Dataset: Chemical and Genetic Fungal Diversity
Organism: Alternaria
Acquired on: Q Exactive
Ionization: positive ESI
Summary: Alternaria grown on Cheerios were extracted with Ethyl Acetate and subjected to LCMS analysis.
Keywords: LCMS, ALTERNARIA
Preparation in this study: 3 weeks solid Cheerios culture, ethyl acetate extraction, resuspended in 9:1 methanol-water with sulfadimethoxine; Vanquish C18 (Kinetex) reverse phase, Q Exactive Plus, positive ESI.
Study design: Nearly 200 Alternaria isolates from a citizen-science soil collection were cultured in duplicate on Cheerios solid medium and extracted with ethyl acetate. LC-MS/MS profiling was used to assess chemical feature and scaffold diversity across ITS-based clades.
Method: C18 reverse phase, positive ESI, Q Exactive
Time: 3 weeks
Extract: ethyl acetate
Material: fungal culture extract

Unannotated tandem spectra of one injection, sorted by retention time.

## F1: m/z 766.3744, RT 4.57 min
352.1507   33
353.1540   4
401.1934   5
437.2144   100
438.2173   15

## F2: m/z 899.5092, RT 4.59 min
134.0961   2
401.1935   3
417.2484   2
437.2145   100
438.2178   15
439.2297   10
485.2858   29
486.2892   5

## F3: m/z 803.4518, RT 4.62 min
134.0981   3
247.1661   8
387.2136   25
388.2112   11
403.2086   3
436.2212   10
436.7235   3
439.2300   100
440.2332   18

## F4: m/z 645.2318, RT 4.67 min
336.0029   17
345.0157   7
350.0544   3
374.0548   5
392.0652   100
393.0679   9
436.2213   6
436.7240   4
448.1276   88
449.1308   10

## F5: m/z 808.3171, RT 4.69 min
121.1008   20
307.0128   17
391.0701   38
392.0694   29
414.1112   25
439.2299   19
448.1275   15
471.1691   14
611.2150   100
612.2177   24

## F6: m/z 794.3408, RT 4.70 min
230.0747   27
258.0695   40
307.0128   24
370.1212   20
391.0700   44
392.0669   79
439.2303   47
448.1278   53
597.2368   100
598.2398   24

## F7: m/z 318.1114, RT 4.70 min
254.0689   13
255.0308   10
272.0799   100
273.0413   10
273.0839   6
277.0852   8
278.0468   32
290.0903   28
295.0956   23
301.0491   4

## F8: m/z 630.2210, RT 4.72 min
291.0182   3
335.0075   18
347.0803   13
377.0540   8
378.0500   7
391.0700   31
392.0698   17
433.1168   100
434.1172   18
448.1276   10

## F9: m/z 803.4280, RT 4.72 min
178.0833   6
345.1772   17
346.1803   3
387.1876   31
388.1906   5
403.2090   3
439.2298   100
440.2329   17

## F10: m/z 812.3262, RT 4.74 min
336.0029   14
350.0546   20
392.0651   100
393.0679   13
419.1271   13
448.1274   88
449.1305   14
517.1489   22
573.2109   69
574.2141   15

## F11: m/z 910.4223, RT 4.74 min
336.0027   9
392.0651   74
393.0681   12
409.2724   16
445.2934   14
448.1276   100
449.1308   18
620.2645   18
677.2986   16
695.3087   27

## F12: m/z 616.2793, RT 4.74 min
362.1034   3
363.1122   3
407.1251   7
419.1744   100
420.1773   12
434.1121   2
574.2185   12

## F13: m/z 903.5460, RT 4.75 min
392.0650   13
403.2095   2
439.2299   100
440.2330   19
448.1275   15
487.3014   10

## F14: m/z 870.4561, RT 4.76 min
392.0652   3
410.1925   10
439.2302   100
440.2336   14
448.1281   4
454.2184   36
455.2213   6
550.1312   5
580.1428   3
852.2089   3

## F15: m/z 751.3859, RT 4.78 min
178.0835   18
327.1669   6
345.1774   54
346.1803   9
357.1666   5
373.1308   7
387.1878   100
388.1906   18
391.1413   13
448.1268   5

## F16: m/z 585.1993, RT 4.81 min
310.0641   16
356.0694   51
376.0933   15
388.0957   67
389.0992   11
406.0934   39
431.1376   64
448.0809   12
463.1056   11
585.2004   100

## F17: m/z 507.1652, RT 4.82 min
189.0906   5
247.1321   6
336.0030   18
345.0154   7
345.2052   5
374.0548   5
392.0653   100
393.0681   12
448.1277   84
449.1304   13

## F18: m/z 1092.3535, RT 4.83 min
334.9945   2
336.0029   16
345.0154   7
350.0544   3
374.0547   4
390.0697   2
392.0650   96
393.0679   9
448.1275   100
449.1305   11

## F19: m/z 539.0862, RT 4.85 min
362.0069   3
378.0019   9
379.0089   4
413.0193   3
427.0066   4
465.0127   3
482.0151   5
483.0233   52
484.0263   8
539.0861   100

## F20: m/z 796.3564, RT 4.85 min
391.0699   30
392.0667   100
393.0692   16
402.1475   15
429.1950   13
448.1277   78
449.1306   17
459.2054   49
599.2524   94
600.2552   23

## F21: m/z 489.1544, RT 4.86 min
278.9816   4
334.9948   3
336.0029   21
345.0155   10
350.0546   4
374.0548   6
392.0650   100
393.0679   12
448.1275   74
449.1306   11

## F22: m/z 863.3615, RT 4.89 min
336.0030   12
392.0652   92
393.0681   10
448.1280   100
449.1318   13
469.1533   12
576.2264   10
604.2214   17
622.2310   19
666.2574   15

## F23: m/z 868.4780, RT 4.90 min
417.2246   3
438.2235   16
439.2280   3
453.2455   100
454.2505   14

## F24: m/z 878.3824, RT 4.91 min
336.0029   12
345.0156   4
374.0546   3
392.0651   87
393.0679   10
448.1276   100
449.1306   13
681.2784   10
682.2819   3

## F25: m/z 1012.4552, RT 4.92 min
388.0826   40
389.0900   34
392.0651   57
438.1835   29
448.1275   44
458.1612   64
605.2779   19
635.2877   100
636.2911   21
653.2983   88

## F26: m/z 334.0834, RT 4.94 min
158.9734   8
252.0303   6
270.0416   64
288.0519   65
289.0548   4
293.0574   99
293.9925   5
294.0602   9
311.0679   20
334.0793   100

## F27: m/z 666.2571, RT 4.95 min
178.0835   28
345.1775   100
392.0637   17
394.0437   20
395.0507   24
425.1273   35
439.0780   16
469.1534   81
604.2210   33
666.2501   35

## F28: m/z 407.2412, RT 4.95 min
109.1009   32
123.0437   100
187.1478   38
243.1374   34
283.2047   42
311.1996   58
329.2100   31
367.1868   38
371.2205   44
407.2445   65

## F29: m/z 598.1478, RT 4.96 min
243.0646   3
331.1207   3
477.1125   3
505.1052   100
506.1086   15
523.1158   92
524.1187   13
558.2502   3
567.0949   4
579.2903   5

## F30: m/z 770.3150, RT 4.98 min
322.0599   17
336.0031   11
350.0547   53
392.0651   76
393.0679   10
419.1256   40
448.1276   60
517.1490   51
573.2112   100
574.2139   19

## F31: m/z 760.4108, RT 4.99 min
178.0834   24
345.1775   100
346.1806   13
392.0652   23
394.1977   12
438.2238   77
439.2278   19
448.1277   25
449.1320   4
527.2305   4

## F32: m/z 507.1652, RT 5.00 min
260.0493   6
315.0312   10
333.0416   7
336.0029   15
345.0143   7
374.0547   5
392.0653   100
393.0679   11
448.1279   78
449.1309   10

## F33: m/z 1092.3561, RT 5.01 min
278.9814   2
334.9940   2
336.0028   16
345.0154   6
350.0544   3
374.0547   5
392.0650   97
393.0678   9
448.1274   100
449.1303   11

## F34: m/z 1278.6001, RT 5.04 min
336.0027   9
392.0650   88
448.1278   100
449.1317   12
469.1527   15
576.2264   14
604.2208   19
622.2307   32
666.2573   42
667.2605   8

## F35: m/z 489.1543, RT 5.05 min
278.9814   3
334.9946   3
336.0027   20
345.0153   9
350.0545   4
374.0546   6
392.0648   100
393.0677   12
448.1273   81
449.1303   11

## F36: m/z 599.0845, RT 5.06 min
303.0639   6
497.0179   7
505.1051   100
506.1079   43
507.1068   7
523.1157   78
524.1187   33
556.0661   14
567.0950   15
599.0857   50

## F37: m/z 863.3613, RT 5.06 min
336.0029   13
392.0651   98
393.0681   13
448.1279   100
449.1317   16
469.1530   13
576.2265   10
604.2211   16
622.2309   19
666.2574   21

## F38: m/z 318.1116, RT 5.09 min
229.0744   3
236.0576   4
254.0690   12
272.0799   100
273.0834   7
277.0854   6
290.0903   31
295.0956   25
313.1064   3
318.1131   4

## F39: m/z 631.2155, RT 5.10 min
336.0027   11
345.0154   8
378.0495   87
379.0519   8
392.0653   62
393.0674   7
434.1121   100
435.1150   14
448.1277   49
449.1306   6

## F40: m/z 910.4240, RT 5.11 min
336.0029   10
390.0700   4
392.0651   84
393.0680   13
438.2239   9
446.1309   4
448.1276   100
449.1306   17
695.3086   6
713.3187   9

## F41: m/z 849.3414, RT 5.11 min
378.0496   76
392.0653   26
434.1124   100
434.1914   14
435.1155   11
438.2234   21
448.1282   18
469.1531   13
652.2423   11
774.1326   10

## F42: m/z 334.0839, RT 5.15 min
158.9735   9
252.0301   7
270.0416   62
288.0519   63
293.0574   100
293.9923   7
294.0604   8
311.0680   22
315.0646   6
334.0808   57

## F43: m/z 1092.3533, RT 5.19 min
278.9813   2
334.9943   3
336.0028   17
345.0153   7
350.0544   3
374.0547   5
392.0649   100
393.0677   10
448.1273   100
449.1302   12

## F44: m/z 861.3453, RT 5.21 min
336.0029   10
392.0652   78
413.0779   13
448.1277   74
574.2106   100
575.2137   18
602.2059   16
620.2158   14
664.2420   57
665.2448   11

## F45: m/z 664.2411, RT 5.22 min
401.0539   5
411.0616   7
413.0779   17
531.1937   9
546.2171   5
559.1875   9
574.2103   100
575.2133   22
602.2056   13
664.2418   21

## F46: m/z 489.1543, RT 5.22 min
278.9815   4
334.9947   3
336.0028   21
345.0154   10
350.0544   4
374.0547   6
392.0649   100
393.0678   12
448.1274   79
449.1305   11

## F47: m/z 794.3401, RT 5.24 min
307.0128   41
335.0076   27
363.0750   13
391.0700   100
392.0670   65
432.0961   16
448.1277   54
579.2260   88
580.2290   21
597.2359   14

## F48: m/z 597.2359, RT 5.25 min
307.0128   61
335.0076   33
363.0750   16
391.0700   100
392.0750   24
432.0960   19
505.1041   10
523.1138   9
579.2255   66
580.2297   17

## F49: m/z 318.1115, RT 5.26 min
95.0853   3
236.0575   4
254.0689   11
272.0799   100
273.0832   6
277.0850   7
290.0905   29
295.0956   28
313.1059   3
318.1128   5

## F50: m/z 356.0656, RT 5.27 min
212.9714   13
217.1194   12
226.9505   21
235.9871   13
240.9662   21
253.9978   90
272.0084   58
295.0242   11
295.2085   11
328.0706   100

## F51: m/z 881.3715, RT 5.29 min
336.0026   12
392.0652   100
393.0677   10
448.1277   86
449.1306   10
549.2073   10
593.1928   11
622.2308   90
623.2339   16
684.2671   20

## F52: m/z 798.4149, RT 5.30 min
243.1349   4
383.1817   17
384.1850   9
392.0648   3
394.1975   17
395.2008   2
438.2236   100
439.2271   16
448.1277   2

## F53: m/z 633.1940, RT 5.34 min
296.0458   12
297.0533   10
379.0529   6
392.0650   12
418.0823   16
435.1155   8
436.0921   47
437.0958   6
448.1276   11
633.1972   100

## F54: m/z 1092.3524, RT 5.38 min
278.9814   2
334.9943   2
336.0026   17
345.0152   7
350.0542   3
374.0545   4
392.0647   99
393.0675   10
448.1271   100
449.1300   11

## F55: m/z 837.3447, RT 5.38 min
336.0031   14
392.0652   94
393.0681   15
448.1277   100
449.1306   20
523.1999   7
550.2112   17
578.2056   9
596.2163   6
640.2410   6

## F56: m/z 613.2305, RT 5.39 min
276.0797   17
307.0127   69
335.0075   42
363.0751   18
391.0699   100
392.0754   25
398.1161   37
416.1266   58
473.1842   37
613.2303   92

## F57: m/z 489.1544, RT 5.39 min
278.9814   4
334.9945   3
336.0027   20
345.0153   10
350.0544   4
374.0544   6
392.0648   100
393.0676   12
448.1272   78
449.1303   12

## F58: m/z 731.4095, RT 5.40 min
163.0361   14
229.1556   17
245.1505   23
316.0719   4
369.2024   66
370.2058   10
384.1850   3
385.1972   100
386.2007   13
419.1741   6

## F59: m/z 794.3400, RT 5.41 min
307.0128   43
335.0077   28
363.0750   14
391.0701   100
392.0703   35
448.1274   19
579.2264   28
597.2368   99
598.0541   81
598.2398   23

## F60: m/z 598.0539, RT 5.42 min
307.0129   12
335.0078   7
345.0046   2
363.0750   3
391.0701   18
392.0749   7
432.0970   2
555.0345   4
579.2262   2
598.0540   100
